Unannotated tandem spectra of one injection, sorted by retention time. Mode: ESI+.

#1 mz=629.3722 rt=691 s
|m/z|abundance|
|:---|:---|
|629.372|999|
|627.359|82|
|626.555|84|
|626.405|84|
|561.414|90|
|497.267|82|
|455.347|85|
|370.315|84|
|345.191|90|
|337.971|81|
|312.051|84|
|246.855|84|
|186.111|97|
|141.065|90|

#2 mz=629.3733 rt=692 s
|m/z|abundance|
|:---|:---|
|629.373|999|
|626.560|45|
|585.497|54|
|445.299|40|
|431.006|38|
|333.314|39|
|268.997|41|
|254.896|38|
|233.182|40|
|226.951|39|
|158.965|40|
|132.992|45|
|115.086|72|
|99.080|38|

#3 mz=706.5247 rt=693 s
|m/z|abundance|
|:---|:---|
|706.526|999|
|669.507|195|
|594.398|389|
|565.499|166|
|563.499|160|
|550.406|213|
|476.271|162|
|436.263|164|
|296.904|169|
|288.123|232|
|261.169|317|
|260.161|298|
|175.032|197|
|101.071|359|

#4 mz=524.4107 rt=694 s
|m/z|abundance|
|:---|:---|
|310.122|104|
|288.192|177|
|261.167|175|
|260.314|104|
|260.164|999|
|247.198|90|
|227.123|104|
|212.202|92|
|181.948|92|
|179.180|114|
|176.038|119|
|158.970|107|
|133.091|99|
|55.941|121|

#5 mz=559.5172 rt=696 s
|m/z|abundance|
|:---|:---|
|559.519|999|
|557.444|147|
|521.456|118|
|515.322|250|
|395.979|135|
|353.795|144|
|325.316|116|
|273.207|142|
|246.989|125|
|226.943|120|
|203.105|144|
|176.066|140|
|158.963|178|
|142.034|159|

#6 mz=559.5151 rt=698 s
|m/z|abundance|
|:---|:---|
|559.515|999|
|535.056|325|
|515.323|491|
|513.527|390|
|507.347|378|
|473.264|331|
|457.359|361|
|449.389|349|
|440.166|325|
|335.224|378|
|179.148|366|
|167.038|384|
|158.972|361|
|109.018|408|

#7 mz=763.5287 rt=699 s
|m/z|abundance|
|:---|:---|
|763.530|999|
|761.518|494|
|744.983|150|
|651.481|157|
|650.452|146|
|650.398|144|
|648.440|165|
|590.386|148|
|539.279|152|
|331.239|148|
|266.134|148|
|202.982|150|
|200.123|146|
|87.043|224|

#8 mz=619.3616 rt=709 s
|m/z|abundance|
|:---|:---|
|619.360|999|
|617.445|130|
|617.404|159|
|595.399|130|
|590.496|130|
|574.357|180|
|505.322|110|
|453.230|132|
|438.272|139|
|405.288|108|
|233.183|127|
|175.128|144|
|168.081|115|
|127.100|142|

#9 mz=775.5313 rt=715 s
|m/z|abundance|
|:---|:---|
|775.529|999|
|773.564|169|
|772.551|215|
|662.580|166|
|647.201|156|
|611.556|166|
|451.321|161|
|311.008|151|
|283.089|174|
|267.139|164|
|265.075|227|
|237.074|158|
|233.166|156|
|159.140|156|

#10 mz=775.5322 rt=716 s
|m/z|abundance|
|:---|:---|
|775.534|999|
|773.603|100|
|742.995|102|
|665.428|105|
|663.427|97|
|362.915|111|
|334.064|90|
|285.110|115|
|267.082|245|
|265.066|124|
|216.921|91|
|203.076|96|
|176.072|103|
|136.956|96|

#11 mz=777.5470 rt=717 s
|m/z|abundance|
|:---|:---|
|777.547|999|
|775.532|438|
|735.600|143|
|715.532|71|
|665.419|74|
|391.268|82|
|380.282|72|
|341.161|72|
|298.035|68|
|286.096|95|
|285.092|85|
|267.088|95|
|239.083|124|
|174.044|71|

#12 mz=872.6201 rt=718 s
|m/z|abundance|
|:---|:---|
|872.621|999|
|870.596|365|
|782.529|144|
|726.502|137|
|633.360|137|
|474.940|137|
|400.139|155|
|374.208|203|
|363.185|173|
|288.197|212|
|286.178|214|
|279.156|155|
|257.888|137|
|226.949|228|

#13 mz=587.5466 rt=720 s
|m/z|abundance|
|:---|:---|
|587.547|999|
|477.313|265|
|474.313|337|
|418.254|332|
|382.930|181|
|354.089|151|
|323.032|154|
|315.134|151|
|311.243|159|
|186.908|166|
|177.052|193|
|123.132|206|
|117.089|176|
|90.979|151|

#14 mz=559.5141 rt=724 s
|m/z|abundance|
|:---|:---|
|559.513|999|
|557.518|108|
|530.342|137|
|518.986|108|
|516.336|113|
|515.316|151|
|286.052|111|
|274.178|129|
|221.084|133|
|218.923|111|
|176.069|119|
|162.999|139|
|162.048|108|
|158.966|115|

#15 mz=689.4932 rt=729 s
|m/z|abundance|
|:---|:---|
|689.491|999|
|687.428|113|
|686.439|155|
|644.422|113|
|578.370|96|
|577.366|256|
|551.508|92|
|549.487|270|
|403.904|81|
|237.220|142|
|226.950|87|
|164.014|86|
|135.116|79|
|134.999|117|

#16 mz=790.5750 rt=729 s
|m/z|abundance|
|:---|:---|
|790.580|999|
|787.004|230|
|786.585|125|
|678.469|177|
|617.850|111|
|521.303|108|
|409.251|110|
|372.237|108|
|338.961|106|
|323.224|122|
|312.159|108|
|243.880|118|
|226.950|280|
|157.123|118|

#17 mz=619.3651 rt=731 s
|m/z|abundance|
|:---|:---|
|619.363|999|
|617.460|192|
|617.422|185|
|616.573|187|
|408.869|141|
|352.284|157|
|324.902|144|
|259.000|128|
|229.031|148|
|226.949|135|
|190.964|144|
|176.066|214|
|158.953|125|
|93.069|164|

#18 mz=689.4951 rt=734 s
|m/z|abundance|
|:---|:---|
|689.494|999|
|687.631|21|
|687.524|27|
|685.436|22|
|579.375|31|
|578.372|98|
|577.368|233|
|551.804|23|
|551.505|27|
|549.484|44|
|465.245|51|
|421.251|33|
|253.110|19|
|240.058|33|

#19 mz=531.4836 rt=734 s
|m/z|abundance|
|:---|:---|
|531.482|999|
|529.511|190|
|486.827|148|
|465.014|124|
|422.974|141|
|367.817|124|
|349.183|136|
|216.923|134|
|195.013|129|
|184.882|166|
|172.033|136|
|162.998|171|
|158.967|131|
|90.976|136|

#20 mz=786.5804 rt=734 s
|m/z|abundance|
|:---|:---|
|786.580|999|
|784.569|797|
|445.458|115|
|397.249|104|
|383.125|109|
|331.189|141|
|313.045|107|
|281.135|107|
|276.945|107|
|249.133|122|
|226.956|127|
|196.002|117|
|181.945|104|
|159.969|109|

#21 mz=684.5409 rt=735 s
|m/z|abundance|
|:---|:---|
|577.366|177|
|313.128|203|
|258.064|191|
|257.066|310|
|241.061|230|
|239.054|999|
|226.956|227|
|221.044|377|
|194.051|186|
|177.056|179|
|176.061|194|
|175.032|247|
|162.049|174|
|149.058|215|

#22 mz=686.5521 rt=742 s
|m/z|abundance|
|:---|:---|
|549.487|362|
|427.260|263|
|425.257|309|
|371.205|220|
|358.690|220|
|315.145|341|
|297.131|470|
|295.113|244|
|259.082|239|
|257.066|263|
|242.067|260|
|241.071|999|
|239.054|419|
|140.013|220|

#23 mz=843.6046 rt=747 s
|m/z|abundance|
|:---|:---|
|843.605|999|
|841.639|180|
|840.637|296|
|840.085|122|
|783.574|152|
|761.608|276|
|707.438|140|
|572.055|115|
|404.247|108|
|370.229|104|
|203.134|107|
|185.133|119|
|177.120|110|
|90.976|104|

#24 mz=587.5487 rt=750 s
|m/z|abundance|
|:---|:---|
|587.544|999|
|263.027|111|
|261.026|121|
|252.879|106|
|242.922|110|
|232.887|119|
|230.038|106|
|227.959|128|
|226.947|130|
|216.920|191|
|178.072|106|
|133.082|132|
|119.998|106|
|90.976|132|

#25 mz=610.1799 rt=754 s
|m/z|abundance|
|:---|:---|
|419.990|228|
|418.993|327|
|400.976|288|
|357.072|446|
|356.068|405|
|355.067|999|
|299.060|800|
|285.008|485|
|282.047|243|
|266.996|454|
|240.094|286|
|239.095|670|
|221.082|425|
|149.042|380|

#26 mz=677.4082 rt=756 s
|m/z|abundance|
|:---|:---|
|677.401|999|
|495.268|130|
|437.362|139|
|368.938|139|
|336.933|130|
|255.156|153|
|244.946|128|
|237.104|143|
|230.122|132|
|218.931|136|
|210.984|151|
|176.064|180|
|118.089|132|
|117.097|136|

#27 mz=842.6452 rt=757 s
|m/z|abundance|
|:---|:---|
|842.645|999|
|840.627|177|
|785.573|158|
|661.952|160|
|483.691|156|
|463.810|141|
|445.894|199|
|422.725|149|
|365.252|146|
|299.017|153|
|274.179|149|
|261.077|160|
|258.166|170|
|226.951|146|

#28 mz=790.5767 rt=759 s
|m/z|abundance|
|:---|:---|
|790.576|999|
|788.587|192|
|787.587|260|
|786.732|100|
|786.586|420|
|453.783|133|
|442.078|96|
|379.293|95|
|374.396|103|
|297.099|178|
|279.086|199|
|226.955|115|
|216.923|93|
|184.882|115|

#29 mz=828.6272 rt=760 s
|m/z|abundance|
|:---|:---|
|828.632|999|
|764.130|152|
|762.486|207|
|760.481|183|
|716.106|154|
|688.470|154|
|567.458|156|
|538.409|149|
|468.992|154|
|425.160|164|
|391.276|498|
|352.893|152|
|302.827|159|
|190.920|147|

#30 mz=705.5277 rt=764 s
|m/z|abundance|
|:---|:---|
|705.528|881|
|703.505|999|
|591.403|147|
|564.497|172|
|462.281|233|
|435.289|307|
|434.288|219|
|352.160|154|
|350.163|299|
|322.159|591|
|304.150|215|
|286.143|440|
|226.950|286|
|190.124|145|

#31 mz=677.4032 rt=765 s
|m/z|abundance|
|:---|:---|
|677.405|999|
|675.559|144|
|675.458|112|
|538.391|233|
|537.389|309|
|485.483|112|
|360.245|119|
|314.216|123|
|255.231|110|
|252.874|112|
|175.033|109|
|171.168|98|
|139.066|107|
|131.044|117|

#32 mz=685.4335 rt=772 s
|m/z|abundance|
|:---|:---|
|685.436|999|
|683.645|75|
|619.438|79|
|612.413|80|
|537.403|113|
|389.262|76|
|385.728|93|
|368.985|77|
|308.224|83|
|250.947|95|
|164.017|77|
|137.098|102|
|87.045|75|
|81.035|80|

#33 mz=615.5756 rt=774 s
|m/z|abundance|
|:---|:---|
|615.579|999|
|596.484|160|
|589.890|147|
|573.363|370|
|560.989|147|
|357.050|172|
|323.053|210|
|309.331|152|
|283.259|167|
|282.180|155|
|216.924|256|
|176.065|172|
|158.967|160|
|105.067|152|

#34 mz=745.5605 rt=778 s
|m/z|abundance|
|:---|:---|
|745.555|999|
|685.432|365|
|663.454|426|
|609.402|225|
|608.396|187|
|607.393|430|
|552.321|157|
|551.336|346|
|496.273|175|
|495.263|249|
|466.882|157|
|216.931|187|
|195.003|264|
|84.094|157|

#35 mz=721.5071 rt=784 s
|m/z|abundance|
|:---|:---|
|721.498|26|
|703.447|32|
|686.437|51|
|685.435|999|
|663.450|46|
|608.399|32|
|607.394|107|
|578.522|30|
|577.516|55|
|552.332|42|
|551.331|145|
|496.265|28|
|495.265|47|
|158.962|29|

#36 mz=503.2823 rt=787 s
|m/z|abundance|
|:---|:---|
|503.279|999|
|501.570|135|
|501.308|178|
|484.379|127|
|481.217|166|
|458.274|144|
|457.284|387|
|437.244|113|
|399.224|122|
|298.011|110|
|264.924|146|
|234.921|142|
|230.995|120|
|226.034|137|

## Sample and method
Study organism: Homo sapiens
MS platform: maXis
Preparation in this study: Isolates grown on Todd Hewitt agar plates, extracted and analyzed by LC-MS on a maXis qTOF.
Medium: Todd Hewitt agar
Material: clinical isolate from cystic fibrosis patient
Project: CF Strains Todd Hewitt Agar
